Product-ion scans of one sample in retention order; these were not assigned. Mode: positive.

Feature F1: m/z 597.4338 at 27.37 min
580.4434 100
579.4588 64
552.4753 6
541.3276 21
539.5388 9
537.5393 14
534.4902 9
523.4674 10
513.3911 26
512.5760 6

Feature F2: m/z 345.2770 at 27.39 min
345.2773 100
289.0978 3
219.1371 3
201.1267 41
173.0954 5
149.0593 2

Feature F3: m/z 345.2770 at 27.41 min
328.1270 3
327.2840 21
289.1358 9
219.1684 11
203.2177 4
201.1292 100
191.2109 3
177.1964 5
173.0381 5
149.1663 6

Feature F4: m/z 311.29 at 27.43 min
294.3302 17
293.2802 100
276.3148 9
275.3093 31
255.2037 11
253.2362 10
191.1789 10
167.1725 13
165.1999 9
151.1727 10

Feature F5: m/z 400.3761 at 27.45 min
383.3294 14
382.3567 9
345.1225 17
312.3007 6
311.2774 100

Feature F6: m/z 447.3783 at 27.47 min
447.3753 100
431.1311 3
430.3134 5
429.3493 41
391.1832 18
389.3885 6
307.2849 5
289.0239 17
141.1030 13
85.1071 5

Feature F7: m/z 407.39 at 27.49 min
389.3896 100
371.3874 12
351.2899 9
349.4200 8
295.1014 49
277.0963 10
182.9847 10
151.1724 8
123.0951 11
111.1091 8

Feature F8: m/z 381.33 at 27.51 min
363.3503 100
354.3736 8
345.3446 13
335.3771 37
325.2994 48
295.3025 6
151.1515 7
137.0936 10
123.0974 7
109.0822 6

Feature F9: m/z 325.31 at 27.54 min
325.3066 100
307.2985 12
289.2888 8
149.1320 9
137.1320 12
123.1164 20
111.1163 11
109.1007 19
97.1006 11
95.0849 14

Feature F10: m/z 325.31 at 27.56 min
325.3142 21
308.2890 10
307.2578 100
289.3117 28
283.2984 11
249.2308 8
191.2030 8
151.1358 7
123.1094 16
109.0919 7

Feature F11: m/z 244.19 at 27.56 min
244.1903 20
227.1634 54
198.1846 16
181.1581 100
163.1476 84
121.1007 10
111.0798 4
107.0850 5
97.1006 16
95.0849 6

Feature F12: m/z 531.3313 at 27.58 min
475.2593 39
473.3948 8
446.3592 8
419.2990 100
404.2755 10
377.3017 12
265.1760 11
250.1768 6
204.1020 6
140.1065 19

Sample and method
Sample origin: Homo sapiens
Mass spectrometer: LTQ Orbitrap Velos
Sample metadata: method: lipidomics, positive mode, HSS T3 column, LTQ Orbitrap Velos; time: 24 h; material: primary human microvascular endothelial cells; extract: MPLEx chloroform phase (lipids); treatment: mock infection
Title: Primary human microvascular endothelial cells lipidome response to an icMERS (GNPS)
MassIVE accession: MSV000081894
